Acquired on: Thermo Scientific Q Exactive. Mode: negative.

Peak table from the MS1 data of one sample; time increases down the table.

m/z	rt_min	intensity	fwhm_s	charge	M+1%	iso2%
199.009	4.85	2.7e4	6	-	-	-
177.040	4.85	2.6e4	11	-	-	-
205.160	4.85	2.6e4	40	-	-	-
204.970	4.89	4.7e4	5	-	-	-
140.963	4.92	2.9e5	13	-	-	-
128.072	4.93	3.0e4	34	-	-	-
274.068	4.98	3.8e4	25	-	-	-
103.024	5.00	3.4e4	29	-	-	-
371.053	5.00	2.8e4	23	-	-	-
140.963	5.02	2.7e5	4	-	-	-
184.995	5.02	6.9e4	4	-	-	-
247.946	5.02	4.7e4	5	-	-	-
83.001	5.02	4.4e4	23	-	-	-
231.082	5.02	3.0e4	23	-	-	-
182.921	5.05	1.4e5	17	-	-	-
183.060	5.05	8.3e4	25	-	-	-
246.056	5.05	4.2e4	27	-	-	-
461.148	5.05	2.7e4	20	-	-	-
113.989	5.05	2.6e4	41	-	-	-
114.936	5.07	1.3e5	8	-	-	-
293.176	5.08	1.4e5	160	-	-	-
148.906	5.08	1.1e5	35	-	-	-
105.955	5.08	6.7e4	17	-	-	-
261.067	5.08	4.0e4	29	-	-	-
140.964	5.09	3.2e5	5	-	-	-
105.960	5.10	5.0e4	162	-	-	-
213.150	5.11	7.3e4	25	-	-	-
242.052	5.11	4.8e4	26	-	-	-
227.129	5.11	3.3e4	28	-	-	-
253.144	5.11	3.1e4	11	-	-	-
171.958	5.12	1.8e5	82	-	-	-
182.922	5.12	1.5e5	18	-	-	-
331.097	5.12	3.9e4	23	-	-	-
186.077	5.12	3.3e4	51	-	-	-
250.145	5.12	2.7e4	52	-	-	-
267.079	5.13	7.8e4	25	-	-	-
187.072	5.13	5.5e4	9	-	-	-
269.139	5.13	2.9e4	17	-	-	-
231.124	5.13	2.6e4	27	-	-	-
89.043	5.14	2.1e5	24	-	-	-
138.860	5.14	1.1e5	32	-	-	-
91.031	5.14	6.1e4	16	-	-	-
299.069	5.14	3.4e4	18	-	-	-
132.917	5.14	3.1e4	28	-	-	-
365.181	5.14	2.9e4	12	-	-	-
229.144	5.14	2.7e4	37	-	-	-
371.160	5.15	3.2e5	20	-	-	-
211.073	5.15	2.2e5	26	-	-	-
565.229	5.15	1.5e5	8	-	-	-
179.056	5.15	8.5e4	24	-	-	-
156.027	5.15	6.9e4	26	-	-	-
166.062	5.15	6.3e4	10	-	-	-
377.146	5.15	6.3e4	8	-	-	-
117.038	5.15	6.3e4	23	-	-	-
352.045	5.15	4.7e4	24	-	-	-
148.052	5.15	4.0e4	26	-	-	-
223.798	5.15	3.8e4	25	-	-	-
351.166	5.15	3.5e4	15	-	-	-
564.233	5.15	3.5e4	9	-	-	-
416.142	5.15	3.4e4	16	-	-	-
349.082	5.15	3.1e4	25	-	-	-
120.057	5.15	2.9e4	28	-	-	-
195.051	5.16	2.9e5	42	-	-	-
242.176	5.16	2.1e5	8	-	-	-
220.049	5.16	2.1e5	12	-	-	-
327.100	5.16	1.4e5	24	-	-	-
187.080	5.16	1.2e5	22	-	-	-
131.045	5.16	9.0e4	23	-	-	-
83.001	5.16	6.9e4	11	-	-	-
475.133	5.16	6.7e4	23	-	-	-
210.076	5.16	6.3e4	22	-	-	-
381.150	5.16	6.3e4	9	-	-	-
222.046	5.16	5.9e4	12	-	-	-
373.125	5.16	5.3e4	10	-	-	-
182.066	5.16	3.8e4	23	-	-	-
134.036	5.16	3.8e4	27	-	-	-
108.029	5.16	3.7e4	16	-	-	-
122.045	5.16	3.5e4	24	-	-	-
76.039	5.16	3.5e4	23	-	-	-
375.202	5.16	3.1e4	24	-	-	-
104.035	5.16	3.1e4	24	-	-	-
177.040	5.16	2.9e4	21	-	-	-
405.213	5.16	2.7e4	19	-	-	-
205.051	5.16	2.7e4	29	-	-	-
144.012	5.16	2.6e4	5	-	-	-
120.045	5.16	2.5e4	8	-	-	-
247.068	5.17	2.6e5	25	-	-	-
378.142	5.17	2.2e5	8	-	-	-
289.050	5.17	2.1e5	27	-	-	-
195.077	5.17	8.5e4	6	-	-	-
217.108	5.17	7.3e4	2	-	-	-
229.108	5.17	5.3e4	15	-	-	-
243.082	5.17	4.5e4	23	-	-	-
221.800	5.17	4.3e4	25	-	-	-
241.144	5.17	3.2e4	11	-	-	-
73.020	5.17	3.0e4	25	-	-	-
214.833	5.17	3.0e4	21	-	-	-
376.135	5.17	2.7e4	6	-	-	-
102.046	5.17	2.7e4	20	-	-	-
175.097	5.17	2.7e4	4	-	-	-
163.908	5.17	2.7e4	24	-	-	-
112.015	5.17	2.7e4	29	-	-	-
329.160	5.17	2.6e4	11	-	-	-
142.925	5.17	2.6e4	15	-	-	-
90.019	5.18	3.2e5	26	-	-	-
136.862	5.18	1.6e5	60	-	-	-
75.000	5.18	8.5e4	24	-	-	-
377.130	5.18	6.3e4	17	-	-	-
191.092	5.18	6.0e4	27	-	-	-
246.101	5.18	5.6e4	22	-	-	-
247.101	5.18	4.9e4	13	-	-	-
219.037	5.18	3.7e4	12	-	-	-
249.069	5.18	3.4e4	24	-	-	-
199.061	5.18	3.2e4	24	-	-	-
370.156	5.18	2.7e4	17	-	-	-
130.135	5.18	2.6e4	21	-	-	-
244.094	5.19	9.9e4	24	-	-	-
215.033	5.19	3.9e4	10	-	-	-
154.062	5.19	2.4e5	25	-	-	-
250.076	5.19	1.2e5	24	-	-	-
100.031	5.19	1.1e5	24	-	-	-
285.001	5.19	6.9e4	21	-	-	-
288.053	5.19	6.3e4	24	-	-	-
87.027	5.19	4.7e4	24	-	-	-
144.030	5.19	3.8e4	24	-	-	-
156.067	5.19	3.5e4	84	-	-	-
409.103	5.19	3.5e4	29	-	-	-
212.068	5.19	3.5e4	22	-	-	-
194.906	5.19	3.2e4	11	-	-	-
485.633	5.19	3.1e4	4	-	-	-
254.015	5.19	2.9e4	16	-	-	-
174.037	5.19	2.6e4	14	-	-	-
116.973	5.20	3.0e5	14	-	-	-
118.970	5.20	1.1e5	11	-	-	-
161.045	5.20	1.0e5	17	-	-	-
223.057	5.20	5.0e4	11	-	-	-
183.069	5.20	4.2e4	18	-	-	-
92.006	5.20	3.6e4	26	-	-	-
212.835	5.20	3.0e4	23	-	-	-
181.014	5.20	2.6e4	11	-	-	-
116.935	5.21	1.2e5	31	-	-	-
115.004	5.21	4.9e4	8	-	-	-
315.181	5.21	3.5e4	27	-	-	-
216.099	5.21	3.1e4	9	-	-	-
245.139	5.21	3.1e4	7	-	-	-
321.155	5.21	3.0e4	5	-	-	-
100.023	5.21	2.9e4	6	-	-	-
193.062	5.21	2.8e4	20	-	-	-
221.066	5.22	2.0e5	11	-	-	-
143.023	5.22	1.6e5	29	-	-	-
185.157	5.22	8.6e4	6	-	-	-
248.197	5.22	5.6e4	8	-	-	-
267.999	5.22	5.1e4	12	-	-	-
145.014	5.22	4.6e4	29	-	-	-
225.027	5.22	3.5e4	28	-	-	-
144.992	5.22	3.3e4	66	-	-	-
78.919	5.22	3.3e4	45	-	-	-
103.023	5.22	3.2e4	29	-	-	-
165.019	5.22	3.0e4	19	-	-	-
175.061	5.23	1.1e5	45	-	-	-
147.030	5.23	9.5e4	26	-	-	-
124.905	5.23	6.9e4	21	-	-	-
192.958	5.23	3.2e4	17	-	-	-
162.020	5.23	2.9e4	23	-	-	-
96.970	5.24	1.2e5	25	-	-	-
77.015	5.24	4.4e4	28	-	-	-
123.858	5.24	4.2e4	7	-	-	-
114.936	5.25	2.6e5	18	-	-	-
218.006	5.25	1.6e5	30	-	-	-
184.996	5.25	8.1e4	15	-	-	-
83.001	5.25	7.4e4	10	-	-	-
217.108	5.25	6.8e4	4	-	-	-
227.092	5.25	3.1e4	30	-	-	-
132.013	5.25	2.8e4	15	-	-	-
387.026	5.26	4.7e4	24	-	-	-
349.187	5.26	4.6e4	21	-	-	-
257.139	5.26	4.6e4	54	-	-	-
125.854	5.26	3.5e4	20	-	-	-
248.973	5.26	3.0e4	17	-	-	-
216.900	5.26	2.7e4	23	-	-	-
207.058	5.27	2.7e4	23	-	-	-
105.046	5.27	2.5e4	7	-	-	-
103.004	5.28	2.8e5	25	-	-	-
189.077	5.28	5.4e4	25	-	-	-
234.976	5.29	2.1e5	43	-	-	-
314.946	5.29	1.2e5	32	-	-	-
253.086	5.29	7.6e4	14	-	-	-
173.118	5.29	3.5e4	39	-	-	-
199.009	5.29	2.9e4	16	-	-	-
299.006	5.30	1.3e5	26	-	-	-
173.956	5.30	8.4e4	69	-	-	-
102.056	5.30	5.6e4	30	-	-	-
137.905	5.30	3.3e4	21	-	-	-
125.018	5.30	3.1e4	12	-	-	-
191.056	5.30	2.6e4	22	-	-	-
159.869	5.31	6.3e4	63	-	-	-
125.036	5.31	2.6e4	27	-	-	-
157.871	5.32	8.0e4	62	-	-	-
83.050	5.32	3.7e4	7	-	-	-
94.972	5.34	6.3e4	74	-	-	-
157.006	5.34	2.6e4	19	-	-	-
74.024	5.35	5.5e4	18	-	-	-
368.976	5.36	2.9e4	16	-	-	-
215.129	5.36	2.8e4	24	-	-	-
125.043	5.36	2.6e4	14	-	-	-
83.001	5.38	5.3e4	8	-	-	-
226.801	5.38	4.6e4	24	-	-	-
345.015	5.38	4.4e4	28	-	-	-
83.050	5.38	3.6e4	10	-	-	-
167.021	5.38	3.6e4	10	-	-	-
215.838	5.38	3.5e4	32	-	-	-
114.936	5.39	2.3e5	8	-	-	-
157.872	5.39	1.5e5	63	-	-	-
305.023	5.39	1.2e5	50	-	-	-
328.984	5.39	6.9e4	21	-	-	-
181.009	5.40	9.3e4	13	-	-	-
236.971	5.40	8.4e4	30	-	-	-
123.947	5.40	3.7e4	8	-	-	-
176.984	5.40	2.6e4	14	-	-	-
125.946	5.40	2.6e4	8	-	-	-
105.955	5.41	6.6e4	8	-	-	-
381.009	5.41	4.2e4	24	-	-	-
119.947	5.41	2.7e4	19	-	-	-
123.858	5.42	3.7e4	8	-	-	-
100.926	5.42	3.2e4	14	-	-	-
78.959	5.42	3.2e4	24	-	-	-
120.987	5.42	3.1e4	8	-	-	-
118.005	5.42	2.6e4	15	-	-	-
182.921	5.43	1.4e5	6	-	-	-
263.012	5.43	8.3e4	17	-	-	-
256.995	5.43	4.6e4	16	-	-	-
172.098	5.43	2.9e4	17	-	-	-
140.964	5.44	3.1e5	6	-	-	-
246.981	5.44	1.7e5	15	-	-	-
154.947	5.44	8.3e4	97	-	-	-
121.073	5.44	3.1e4	10	-	-	-
95.980	5.44	3.1e4	17	-	-	-
132.982	5.44	2.9e4	17	-	-	-
178.815	5.45	2.6e4	14	-	-	-
174.992	5.46	2.2e5	26	-	-	-
204.970	5.46	1.0e5	13	-	-	-
224.803	5.46	9.2e4	29	-	-	-
283.028	5.46	7.1e4	24	-	-	-
224.023	5.46	4.1e4	27	-	-	-
123.989	5.46	2.7e4	15	-	-	-
103.025	5.46	2.6e4	8	-	-	-
286.974	5.47	6.9e4	14	-	-	-
96.960	5.47	4.5e4	12	-	-	-
270.942	5.47	4.3e4	15	-	-	-
198.954	5.47	3.8e4	12	-	-	-
162.960	5.47	3.5e4	19	-	-	-
280.957	5.47	3.3e4	12	-	-	-
144.916	5.47	3.0e4	10	-	-	-
113.989	5.47	2.6e4	13	-	-	-
143.915	5.48	2.3e5	11	-	-	-
143.991	5.48	2.2e5	16	-	-	-
72.993	5.48	5.6e4	62	-	-	-
338.999	5.48	2.6e4	10	-	-	-
99.926	5.49	2.7e5	13	-	-	-
182.921	5.49	1.3e5	3	-	-	-
188.056	5.49	1.1e5	13	-	-	-
302.948	5.49	3.6e4	2	-	-	-
76.012	5.49	3.1e4	27	-	-	-
172.958	5.50	1.5e5	98	-	-	-
144.067	5.50	7.5e4	23	-	-	-
133.051	5.50	7.3e4	30	-	-	-
262.955	5.50	6.9e4	2	-	-	-
142.996	5.50	4.3e4	10	-	-	-
344.958	5.50	3.4e4	4	-	-	-
158.939	5.51	2.9e5	66	-	-	-
165.040	5.51	7.8e4	20	-	-	-
235.119	5.51	3.8e4	29	-	-	-
83.050	5.51	3.5e4	5	-	-	-
87.020	5.51	2.6e4	14	-	-	-
156.912	5.52	1.0e5	3	-	-	-
217.108	5.52	7.3e4	17	-	-	-
179.918	5.52	6.1e4	3	-	-	-
122.061	5.52	6.0e4	3	-	-	-
100.004	5.52	5.7e4	20	-	-	-
112.923	5.52	3.7e4	3	-	-	-
124.040	5.52	2.8e4	18	-	-	-
195.077	5.52	2.7e4	4	-	-	-
103.957	5.53	3.0e5	3	-	-	-
363.202	5.53	2.2e5	2	-	-	-
264.094	5.53	1.8e5	2	-	-	-
168.067	5.53	1.4e5	3	-	-	-
317.160	5.53	1.3e5	3	-	-	-
105.955	5.53	1.3e5	3	-	-	-
419.228	5.53	1.2e5	3	-	-	-
333.155	5.53	1.2e5	3	-	-	-
299.150	5.53	1.1e5	4	-	-	-
241.108	5.53	9.7e4	3	-	-	-
215.051	5.53	9.0e4	3	-	-	-
321.155	5.53	8.2e4	3	-	-	-
137.061	5.53	6.8e4	3	-	-	-
139.076	5.53	6.7e4	4	-	-	-
331.176	5.53	6.3e4	3	-	-	-
151.051	5.53	5.7e4	4	-	-	-
195.102	5.53	5.1e4	3	-	-	-
157.018	5.53	4.7e4	3	-	-	-
152.047	5.53	4.2e4	9	-	-	-
213.113	5.53	4.0e4	29	-	-	-
109.030	5.53	3.9e4	6	-	-	-
223.028	5.53	3.2e4	10	-	-	-
245.043	5.53	2.7e4	14	-	-	-
459.326	5.54	2.8e5	3	-	-	-
305.160	5.54	1.3e5	3	-	-	-
519.347	5.54	9.8e4	3	-	-	-
361.187	5.54	9.4e4	3	-	-	-
275.150	5.54	8.3e4	3	-	-	-
95.050	5.54	8.0e4	3	-	-	-
202.029	5.54	7.3e4	28	-	-	-
391.197	5.54	7.3e4	3	-	-	-
346.260	5.54	7.2e4	4	-	-	-
347.171	5.54	6.9e4	3	-	-	-
88.040	5.54	6.2e4	8	-	-	-
319.176	5.54	5.7e4	3	-	-	-
153.056	5.54	4.3e4	6	-	-	-
387.202	5.54	4.3e4	2	-	-	-
225.113	5.54	3.7e4	5	-	-	-
250.145	5.54	3.5e4	12	-	-	-
165.056	5.54	3.1e4	17	-	-	-
352.030	5.55	1.4e5	3	-	-	-
385.040	5.55	7.1e4	3	-	-	-
314.980	5.56	3.1e5	11	-	-	-
158.924	5.56	2.8e5	4	-	-	-
159.052	5.56	2.1e5	6	-	-	-
97.977	5.56	1.7e5	3	-	-	-
392.937	5.56	1.2e5	11	-	-	-
294.903	5.56	8.5e4	14	-	-	-
604.865	5.56	6.7e4	5	-	-	-
550.879	5.57	2.8e5	5	-	-	-
686.811	5.57	2.5e5	6	1	23	47
299.002	5.57	2.1e5	9	-	-	-
160.993	5.57	2.1e5	8	-	-	-
552.894	5.57	1.6e5	4	-	-	-
338.929	5.57	1.3e5	6	-	-	-
158.057	5.57	1.3e5	6	-	-	-
728.878	5.57	1.2e5	5	-	-	-
632.900	5.57	1.0e5	6	-	-	-
450.614	5.57	5.6e4	5	-	-	-
670.836	5.57	5.5e4	11	-	-	-
394.935	5.57	5.5e4	6	-	-	-
339.972	5.57	4.3e4	5	-	-	-
942.804	5.57	4.0e4	3	-	-	-
398.977	5.57	3.9e4	6	-	-	-
744.852	5.58	3.0e5	5	1	21	55
356.941	5.58	2.8e5	6	-	-	-
648.855	5.58	1.7e5	6	-	-	-
784.787	5.58	1.6e5	5	-	-	-
158.970	5.58	1.4e5	15	-	-	-
842.829	5.58	1.3e5	5	1	13	53
353.160	5.58	1.3e5	5	-	-	-
258.964	5.58	9.4e4	5	-	-	-
552.875	5.58	9.2e4	5	-	-	-
882.763	5.58	9.1e4	5	-	-	-
608.910	5.58	9.1e4	3	-	-	-
590.832	5.58	6.9e4	6	-	-	-
240.952	5.58	6.8e4	6	-	-	-
171.006	5.58	6.2e4	7	-	-	-
494.957	5.58	5.4e4	5	-	-	-
940.805	5.58	5.2e4	2	-	-	-
451.231	5.58	4.3e4	3	-	-	-
452.901	5.59	2.6e5	6	-	-	-
454.918	5.59	2.4e5	5	-	-	-
630.902	5.59	2.3e5	7	-	-	-
134.943	5.59	1.8e5	7	-	-	-
97.977	5.59	1.7e5	4	-	-	-
353.156	5.59	1.6e5	3	-	-	-
219.006	5.59	1.2e5	5	-	-	-
490.857	5.59	1.1e5	9	-	-	-
396.979	5.59	1.1e5	6	-	-	-
786.785	5.59	1.0e5	3	-	-	-
650.853	5.59	9.4e4	4	-	-	-
650.871	5.59	7.7e4	3	-	-	-
451.227	5.59	7.0e4	3	-	-	-
980.740	5.59	6.3e4	2	-	-	-
172.985	5.59	5.8e4	5	-	-	-
256.947	5.59	5.3e4	4	-	-	-
157.307	5.59	4.6e4	6	-	-	-
145.968	5.59	4.0e4	6	-	-	-
412.957	5.60	2.4e5	7	-	-	-
352.731	5.60	1.5e5	6	-	-	-
588.833	5.60	1.4e5	7	-	-	-
392.880	5.60	1.0e5	10	-	-	-
436.906	5.60	1.0e5	4	-	-	-
490.914	5.60	8.2e4	10	-	-	-
454.899	5.60	8.0e4	5	-	-	-
114.980	5.60	7.4e4	14	-	-	-
153.017	5.60	3.5e4	29	-	-	-
510.933	5.61	1.5e5	6	-	-	-
312.932	5.61	1.2e5	7	-	-	-
255.100	5.61	1.1e5	6	-	-	-
354.924	5.61	7.9e4	6	-	-	-
311.938	5.61	6.5e4	4	-	-	-
134.945	5.61	4.4e4	8	-	-	-
826.855	5.61	4.4e4	4	-	-	-
453.896	5.61	4.1e4	6	-	-	-
534.922	5.62	1.7e5	7	-	-	-
516.950	5.62	8.6e4	5	-	-	-
